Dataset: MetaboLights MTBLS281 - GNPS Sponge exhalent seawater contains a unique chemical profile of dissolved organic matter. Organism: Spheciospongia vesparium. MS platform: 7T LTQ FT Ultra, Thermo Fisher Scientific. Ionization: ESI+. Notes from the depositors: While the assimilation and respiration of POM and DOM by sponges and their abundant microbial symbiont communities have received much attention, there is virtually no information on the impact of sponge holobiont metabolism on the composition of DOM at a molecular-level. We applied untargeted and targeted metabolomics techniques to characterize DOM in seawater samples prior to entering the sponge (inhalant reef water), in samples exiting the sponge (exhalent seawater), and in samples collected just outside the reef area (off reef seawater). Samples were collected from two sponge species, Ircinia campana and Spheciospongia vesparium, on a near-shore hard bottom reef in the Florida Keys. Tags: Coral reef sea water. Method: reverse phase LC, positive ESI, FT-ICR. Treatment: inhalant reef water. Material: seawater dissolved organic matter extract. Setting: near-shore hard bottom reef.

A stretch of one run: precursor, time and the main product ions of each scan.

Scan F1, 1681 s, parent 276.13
188.0095 ... 8.0
189.9954 ... 9.2
216.1669 ... 13.6
217.0404 ... 17.9
218.2012 ... 10.0
230.0550 ... 19.0
231.0187 ... 10.5
232.0670 ... 20.7
233.0872 ... 11.2
234.1036 ... 16.0
248.1682 ... 17.5
257.2318 ... 11.8
258.1179 ... 100.0
259.0893 ... 18.0

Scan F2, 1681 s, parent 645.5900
380.0275 ... 16.7
385.2330 ... 16.2
500.1959 ... 20.8
517.2379 ... 34.0
559.1933 ... 18.3
571.2387 ... 22.6
578.4673 ... 14.9
599.1240 ... 24.6
600.2568 ... 18.2
601.1875 ... 57.2
602.4120 ... 21.6
609.2233 ... 17.8
627.4326 ... 100.0
628.3521 ... 93.3

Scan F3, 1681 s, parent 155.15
72.8962 ... 100.0
112.0401 ... 3.1
112.9317 ... 5.9
113.8405 ... 44.2
136.9633 ... 6.3
137.9991 ... 5.8

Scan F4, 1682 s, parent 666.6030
315.1469 ... 25.9
391.3080 ... 24.9
429.3577 ... 24.9
507.2743 ... 41.6
520.1854 ... 26.3
602.2599 ... 37.4
609.3482 ... 47.7
620.0603 ... 24.7
622.7020 ... 29.8
623.4874 ... 25.6
630.3417 ... 23.9
648.0588 ... 95.4
648.7784 ... 100.0
649.3716 ... 41.3

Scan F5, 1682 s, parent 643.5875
320.1277 ... 11.7
385.1535 ... 13.4
403.1337 ... 10.9
423.0726 ... 12.3
454.3560 ... 10.8
507.9300 ... 10.8
575.2855 ... 11.4
599.3420 ... 52.2
600.3855 ... 12.2
606.3581 ... 10.8
607.5405 ... 13.0
615.2957 ... 31.2
625.3973 ... 100.0
626.2631 ... 39.8

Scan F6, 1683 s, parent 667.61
367.9872 ... 33.4
395.2884 ... 27.5
507.2750 ... 31.8
520.9814 ... 28.3
539.1429 ... 24.2
605.1378 ... 29.9
609.2213 ... 34.6
620.9730 ... 38.3
623.3695 ... 69.1
624.1440 ... 25.5
631.2133 ... 27.4
649.0160 ... 66.4
649.5854 ... 54.8
650.4233 ... 100.0

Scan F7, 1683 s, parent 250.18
178.0387 ... 9.7
180.1263 ... 7.7
190.0430 ... 11.6
191.0964 ... 16.9
192.0165 ... 8.1
204.1920 ... 14.1
205.1115 ... 7.8
206.1688 ... 9.9
208.0711 ... 15.7
218.1278 ... 7.7
221.1649 ... 6.0
222.1297 ... 18.4
232.1068 ... 100.0
232.9543 ... 22.8

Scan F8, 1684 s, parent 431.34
359.0789 ... 7.7
362.9223 ... 14.1
371.0738 ... 9.7
372.1054 ... 7.4
385.1941 ... 8.2
386.1282 ... 7.5
387.2114 ... 21.5
388.1870 ... 6.8
389.2159 ... 10.8
403.1092 ... 5.7
404.2823 ... 6.4
413.1840 ... 100.0
414.0847 ... 22.7
431.3354 ... 15.5

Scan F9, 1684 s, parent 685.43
349.3321 ... 12.7
371.2447 ... 10.0
409.0080 ... 11.0
433.0769 ... 12.6
482.3499 ... 10.4
523.3911 ... 22.3
557.3774 ... 15.1
568.5540 ... 10.8
626.0158 ... 12.6
626.8563 ... 12.5
639.3620 ... 14.6
641.3019 ... 56.8
666.4683 ... 20.5
667.4954 ... 100.0

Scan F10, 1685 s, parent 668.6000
323.0303 ... 17.5
364.0384 ... 20.7
404.2138 ... 22.2
565.0625 ... 24.7
622.4963 ... 18.3
623.1590 ... 17.1
624.1727 ... 23.7
625.0974 ... 66.8
625.6153 ... 21.1
627.0236 ... 22.6
632.2978 ... 42.0
633.1332 ... 50.0
650.1934 ... 100.0
651.2816 ... 83.6

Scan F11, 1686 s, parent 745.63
397.1892 ... 23.9
459.2395 ... 15.0
545.1318 ... 29.8
545.7692 ... 14.7
601.4482 ... 43.8
640.8976 ... 15.2
686.0889 ... 16.2
699.0253 ... 16.2
699.8837 ... 15.3
701.4382 ... 18.3
702.3312 ... 21.1
726.7435 ... 26.5
727.4040 ... 100.0
728.3612 ... 32.4

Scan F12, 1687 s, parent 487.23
359.1405 ... 5.4
367.3420 ... 100.0
368.2680 ... 20.4
407.3209 ... 33.8
425.1939 ... 4.3
429.0774 ... 4.7
441.0651 ... 5.2
442.2300 ... 4.2
443.1429 ... 13.3
443.9929 ... 5.4
451.0876 ... 4.5
468.2351 ... 8.2
469.1899 ... 30.6
470.2032 ... 7.2

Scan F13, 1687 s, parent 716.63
387.9815 ... 20.9
393.3096 ... 17.8
403.2426 ... 19.6
426.4733 ... 17.3
488.0008 ... 17.3
575.4241 ... 100.0
625.4359 ... 33.0
658.2390 ... 13.3
671.3141 ... 19.4
672.3486 ... 23.1
673.1021 ... 27.0
681.2590 ... 23.9
695.6163 ... 19.0
698.3015 ... 50.2

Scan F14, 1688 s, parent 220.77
149.9292 ... 16.3
162.1313 ... 19.8
163.0562 ... 14.0
164.0592 ... 17.6
176.0483 ... 27.5
176.9926 ... 22.4
178.0629 ... 34.3
178.9959 ... 33.1
192.0349 ... 28.0
193.0048 ... 21.5
202.0699 ... 92.8
203.0179 ... 100.0
204.0760 ... 44.0
205.1277 ... 16.3

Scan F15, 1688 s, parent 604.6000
402.0867 ... 24.3
454.4091 ... 23.7
487.0876 ... 29.8
524.1049 ... 32.3
544.3749 ... 21.9
545.2101 ... 26.1
559.0093 ... 26.5
560.3475 ... 56.9
561.0900 ... 67.7
563.0859 ... 22.7
569.2213 ... 23.2
577.2815 ... 69.2
586.2624 ... 100.0
587.0711 ... 62.4

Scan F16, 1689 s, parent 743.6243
382.9450 ... 14.1
414.2581 ... 15.9
437.2863 ... 22.5
489.4716 ... 28.9
503.7480 ... 12.8
555.4113 ... 12.7
564.3741 ... 13.8
582.4787 ... 13.9
663.2274 ... 26.6
681.3911 ... 14.7
699.2643 ... 24.7
707.4063 ... 47.0
725.4400 ... 100.0
726.3903 ... 39.1

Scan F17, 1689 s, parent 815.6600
271.0558 ... 8.6
519.1518 ... 8.5
579.3621 ... 8.5
599.8815 ... 7.4
725.0383 ... 12.9
725.5743 ... 9.8
754.9623 ... 7.3
757.4155 ... 100.0
770.8575 ... 9.4
772.7112 ... 7.5
773.3500 ... 32.2
797.4410 ... 45.7
798.4780 ... 8.5
799.4458 ... 25.1

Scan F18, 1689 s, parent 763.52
427.9158 ... 27.2
430.3345 ... 27.3
479.3371 ... 30.3
491.0300 ... 67.2
593.5291 ... 26.9
695.0605 ... 28.7
701.3404 ... 28.1
705.3696 ... 31.4
717.2062 ... 24.9
719.3574 ... 32.3
721.5345 ... 35.4
726.7567 ... 24.8
735.1464 ... 32.3
745.1808 ... 100.0

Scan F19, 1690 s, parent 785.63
410.1105 ... 20.6
462.4408 ... 19.5
489.4799 ... 23.9
657.3058 ... 20.8
683.1441 ... 100.0
687.4490 ... 20.6
722.9879 ... 27.7
725.3618 ... 20.7
727.4492 ... 59.0
741.0685 ... 16.7
743.1669 ... 37.5
743.6690 ... 36.9
767.0679 ... 50.0
767.6630 ... 57.9

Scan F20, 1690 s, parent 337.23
277.1738 ... 12.7
278.2254 ... 22.2
279.0356 ... 14.0
291.2534 ... 12.3
292.0023 ... 13.1
293.0543 ... 16.3
294.1109 ... 17.6
295.1196 ... 15.5
305.1885 ... 12.6
309.1067 ... 25.0
310.1259 ... 10.7
319.1627 ... 100.0
320.1413 ... 35.3
337.2318 ... 20.0

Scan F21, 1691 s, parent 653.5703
200.9941 ... 26.2
383.3934 ... 100.0
384.3761 ... 37.0
401.1964 ... 26.4
525.9859 ... 24.8
595.3475 ... 50.4
608.1045 ... 29.8
608.6552 ... 25.1
610.2619 ... 46.3
611.1302 ... 28.2
613.0541 ... 30.8
618.0876 ... 28.2
636.1318 ... 71.4
637.2849 ... 53.2

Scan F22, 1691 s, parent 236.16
164.1298 ... 10.0
166.0130 ... 8.1
176.1532 ... 14.5
177.0044 ... 22.6
178.1943 ... 15.6
190.1232 ... 14.8
191.0606 ... 8.3
192.1107 ... 17.7
193.1330 ... 6.8
194.1057 ... 23.0
194.9699 ... 7.3
208.1492 ... 23.9
218.0723 ... 100.0
219.0942 ... 20.3

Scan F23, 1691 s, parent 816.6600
415.2623 ... 25.5
507.6633 ... 9.2
513.2053 ... 9.7
680.2963 ... 10.8
683.2352 ... 8.9
726.7112 ... 15.3
731.2538 ... 8.0
748.0461 ... 14.4
758.4020 ... 100.0
772.4789 ... 19.7
774.2341 ... 11.0
780.2117 ... 12.4
798.5503 ... 12.0
799.2840 ... 10.1

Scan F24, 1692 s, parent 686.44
336.9678 ... 18.3
350.2418 ... 16.0
357.3154 ... 15.1
474.5574 ... 15.4
558.4601 ... 30.8
627.5677 ... 14.5
643.2596 ... 27.5
650.7656 ... 14.9
654.3824 ... 19.8
656.3479 ... 16.7
667.4686 ... 36.3
668.4988 ... 100.0
669.2728 ... 36.0
686.4377 ... 82.7

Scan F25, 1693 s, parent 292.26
218.0912 ... 3.6
219.1706 ... 100.0
232.1128 ... 5.2
233.0772 ... 4.4
246.0742 ... 9.2
247.0768 ... 6.3
248.0996 ... 9.5
249.0644 ... 6.0
249.9835 ... 4.8
256.0959 ... 4.1
264.2038 ... 5.9
265.0712 ... 4.0
274.1394 ... 47.5
275.1114 ... 22.4

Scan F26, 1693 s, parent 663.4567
495.3343 ... 5.7
543.5389 ... 3.0
551.2057 ... 38.1
607.2761 ... 100.0
619.2237 ... 3.1
645.3137 ... 11.3
646.1909 ... 3.6

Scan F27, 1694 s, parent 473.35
345.2672 ... 6.1
347.0675 ... 5.0
411.2745 ... 4.6
413.2433 ... 100.0
414.0539 ... 5.3
415.1074 ... 7.4
427.2411 ... 8.6
429.3732 ... 17.8
430.1427 ... 9.5
431.2935 ... 90.6
432.0846 ... 6.0
454.5574 ... 5.2
455.2099 ... 41.7
456.2271 ... 20.3

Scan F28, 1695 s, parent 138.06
81.0063 ... 5.7
83.0098 ... 5.7
93.0220 ... 5.9
94.0705 ... 6.1
95.9484 ... 46.7
97.0159 ... 100.0
108.9860 ... 9.5
110.0213 ... 50.5
110.8814 ... 30.8
119.9534 ... 8.9
121.0467 ... 32.0
124.1136 ... 6.9
124.9256 ... 3.9
128.8821 ... 10.1

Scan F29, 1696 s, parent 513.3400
397.2301 ... 10.6
403.1688 ... 7.1
428.3714 ... 11.3
441.3633 ... 7.6
445.0602 ... 13.9
451.1817 ... 24.5
453.3471 ... 7.1
455.1643 ... 12.5
467.1877 ... 29.0
469.1009 ... 48.6
470.2313 ... 15.7
485.1653 ... 19.5
495.2306 ... 100.0
496.2506 ... 38.1

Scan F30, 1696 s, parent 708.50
372.1029 ... 4.7
508.9902 ... 6.0
582.4797 ... 4.4
593.3170 ... 4.7
606.2202 ... 6.0
607.3025 ... 17.2
632.3961 ... 4.8
640.2861 ... 4.2
663.3123 ... 100.0
664.3339 ... 4.9
672.9862 ... 6.9
680.5040 ... 4.7
690.0786 ... 22.1
690.8781 ... 8.0
